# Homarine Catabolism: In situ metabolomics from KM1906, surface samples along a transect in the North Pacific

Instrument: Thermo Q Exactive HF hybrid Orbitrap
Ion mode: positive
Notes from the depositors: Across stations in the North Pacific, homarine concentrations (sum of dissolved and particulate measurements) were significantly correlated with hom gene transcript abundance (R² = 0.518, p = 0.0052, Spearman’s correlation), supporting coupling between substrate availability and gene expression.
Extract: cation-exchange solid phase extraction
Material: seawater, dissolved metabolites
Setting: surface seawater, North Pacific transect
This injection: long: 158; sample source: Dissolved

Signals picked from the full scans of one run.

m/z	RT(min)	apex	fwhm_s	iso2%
319.055	8.69	1.6e4	9	-
120.066	8.71	8.8e4	19	-
123.056	8.71	4.5e4	13	-
127.140	8.71	4.4e4	17	-
85.051	8.71	4.0e4	12	-
69.045	8.71	3.6e4	20	-
107.061	8.71	3.4e4	13	-
84.056	8.71	3.4e4	23	-
280.900	8.71	1.9e4	29	-
261.144	8.71	1.8e4	17	-
108.045	8.71	1.8e4	39	-
284.295	8.71	1.5e4	9	-
96.056	8.72	5.6e4	11	-
170.100	8.72	4.3e4	15	-
148.112	8.72	2.6e4	9	-
125.082	8.72	2.2e4	13	-
105.070	8.72	1.8e4	11	-
266.181	8.72	1.5e4	29	-
206.140	8.74	3.6e4	77	-
231.159	8.74	1.7e4	32	-
357.098	8.74	1.6e4	21	-
153.077	8.74	1.6e4	23	-
98.091	8.74	1.6e4	10	-
135.067	8.75	1.7e4	9	-
157.170	8.75	1.7e4	52	-
129.066	8.77	2.3e4	26	-
117.103	8.77	1.9e4	131	-
231.040	8.79	3.4e4	18	-
73.085	8.79	2.4e4	48	-
266.101	8.79	2.1e4	66	-
170.045	8.79	1.8e4	17	-
179.064	8.79	1.7e4	55	-
78.956	8.79	1.6e4	28	-
185.117	8.79	1.6e4	5	-
127.050	8.80	1.0e5	17	-
164.071	8.80	4.1e4	15	-
206.045	8.80	2.3e4	25	-
198.185	8.80	2.2e4	122	-
179.045	8.80	2.0e4	27	-
174.113	8.80	1.9e4	107	-
130.123	8.80	1.8e4	73	-
141.091	8.80	1.6e4	9	-
98.061	8.82	2.0e4	60	-
556.843	8.82	2.0e4	74	-
217.118	8.82	2.0e4	33	-
188.027	8.82	1.9e4	35	-
202.108	8.82	1.6e4	6	-
230.085	8.83	2.2e4	90	-
72.045	8.83	1.8e4	18	-
188.128	8.83	1.7e4	27	-
115.050	8.83	1.5e4	19	-
200.071	8.85	3.9e4	15	-
212.212	8.85	2.6e4	117	-
256.059	8.85	2.4e4	42	-
255.021	8.85	2.3e4	18	-
279.903	8.85	2.0e4	41	-
300.885	8.86	3.9e4	19	-
378.862	8.86	2.9e4	28	-
140.082	8.86	1.9e4	32	-
253.022	8.86	1.7e4	13	-
113.060	8.86	1.6e4	34	-
73.040	8.86	1.5e4	20	-
144.928	8.88	4.2e4	38	-
229.082	8.88	3.4e4	12	-
338.870	8.88	2.5e4	46	-
128.107	8.88	1.9e4	58	-
268.250	8.88	1.7e4	12	-
153.077	8.88	1.7e4	6	-
396.395	8.88	1.7e4	37	-
161.983	8.88	1.6e4	11	-
114.067	8.88	1.6e4	23	-
105.034	8.90	2.0e4	124	-
127.075	8.91	1.7e4	161	-
422.870	8.91	1.7e4	9	-
356.881	8.93	6.1e4	40	19
222.950	8.93	1.8e4	33	-
102.067	8.93	1.8e4	37	-
224.128	8.94	4.9e4	19	-
234.918	8.94	2.3e4	22	-
194.103	8.94	2.2e4	27	-
213.060	8.94	2.0e4	23	-
395.053	8.96	2.4e4	17	-
247.129	8.96	2.0e4	40	-
205.947	8.96	2.0e4	12	-
314.147	8.96	1.9e4	60	-
430.025	8.96	1.9e4	22	-
115.087	8.96	1.7e4	29	-
210.930	8.96	1.5e4	17	-
218.936	8.98	8.1e4	45	-
118.050	8.98	2.9e4	15	-
137.984	8.98	2.5e4	31	-
182.048	8.98	2.4e4	86	-
438.830	8.98	1.8e4	19	-
318.939	8.98	1.7e4	51	-
100.040	8.99	5.7e4	19	-
155.082	8.99	4.5e4	17	-
416.847	8.99	2.6e4	35	-
224.992	8.99	1.9e4	15	-
135.017	8.99	1.8e4	11	-
191.045	8.99	1.7e4	30	-
294.973	8.99	1.7e4	13	-
212.165	8.99	1.7e4	25	-
243.134	8.99	1.6e4	20	-
366.373	8.99	1.6e4	7	-
71.050	9.01	1.7e4	31	-
188.128	9.02	1.7e4	16	-
357.099	9.04	1.9e4	11	-
256.118	9.04	1.9e4	16	-
292.060	9.04	1.8e4	19	-
116.053	9.04	1.8e4	25	-
153.077	9.04	1.7e4	13	-
150.055	9.04	1.7e4	11	-
96.033	9.04	1.7e4	10	-
216.951	9.05	2.9e4	14	-
195.000	9.05	2.8e4	17	-
148.039	9.05	2.1e4	59	-
92.071	9.05	1.7e4	8	-
284.295	9.05	1.7e4	13	-
180.040	9.05	1.5e4	12	-
117.074	9.07	3.2e4	17	-
268.061	9.07	2.8e4	26	-
141.091	9.07	1.9e4	46	-
168.066	9.09	4.7e4	21	-
285.200	9.10	2.1e4	33	-
183.102	9.10	1.7e4	27	-
172.039	9.12	1.7e4	10	-
343.154	9.12	1.7e4	59	-
680.481	9.12	1.7e4	36	-
73.077	9.13	6.0e4	124	-
418.153	9.13	4.4e4	9	-
205.993	9.13	2.8e4	24	-
201.092	9.13	2.7e4	19	-
145.097	9.13	2.6e4	16	-
124.112	9.13	2.3e4	17	-
258.040	9.13	1.6e4	15	-
87.064	9.13	1.5e4	24	-
76.103	9.15	7.6e4	18	-
373.095	9.15	7.3e4	15	-
75.097	9.15	2.3e4	13	-
136.076	9.15	2.2e4	11	-
238.933	9.15	1.8e4	21	-
190.050	9.16	7.9e4	22	-
152.071	9.16	4.2e4	18	-
120.096	9.16	3.8e4	13	-
184.061	9.16	3.7e4	19	-
456.883	9.16	2.9e4	26	-
142.050	9.16	1.9e4	10	-
372.089	9.16	1.9e4	10	-
241.003	9.16	1.8e4	8	-
476.857	9.16	1.6e4	21	-
313.176	9.16	1.5e4	25	-
263.952	9.16	1.5e4	9	-
167.079	9.18	2.6e4	18	-
294.076	9.18	2.3e4	15	-
78.113	9.18	1.9e4	11	-
155.118	9.18	1.9e4	20	-
407.953	9.20	2.3e4	25	-
227.281	9.20	2.1e4	39	-
243.950	9.20	1.6e4	8	-
148.035	9.21	4.5e4	33	-
211.108	9.21	2.3e4	26	-
202.108	9.21	2.3e4	25	-
520.355	9.21	2.1e4	24	-
71.050	9.21	1.7e4	64	-
124.039	9.23	6.7e4	20	-
244.061	9.23	4.8e4	21	-
294.033	9.23	4.7e4	32	-
226.108	9.23	3.8e4	40	-
282.994	9.23	2.6e4	16	-
254.824	9.23	2.2e4	20	-
125.119	9.23	2.1e4	16	-
233.056	9.23	1.9e4	12	-
257.153	9.24	5.1e4	21	-
351.991	9.24	3.8e4	27	-
213.094	9.24	1.9e4	42	-
258.818	9.24	1.6e4	17	-
138.907	9.26	6.0e4	23	-
156.984	9.26	2.8e4	25	-
340.348	9.26	2.0e4	53	-
289.176	9.26	2.0e4	26	-
516.805	9.26	1.9e4	22	-
104.024	9.26	1.8e4	14	-
123.972	9.26	1.6e4	10	-
574.853	9.26	1.5e4	13	-
349.994	9.27	5.4e4	27	-
409.950	9.27	2.8e4	23	-
115.076	9.27	1.6e4	35	-
244.118	9.29	4.6e4	84	-
194.045	9.29	3.2e4	16	-
214.943	9.29	2.5e4	11	-
288.156	9.29	2.0e4	20	-
384.358	9.29	1.8e4	43	-
140.143	9.29	1.7e4	28	-
198.862	9.30	3.9e4	23	-
140.904	9.30	3.7e4	27	-
144.102	9.30	2.5e4	21	-
270.040	9.30	2.0e4	14	-
196.865	9.32	3.4e4	23	-
151.112	9.32	1.9e4	30	-
246.099	9.32	1.8e4	22	-
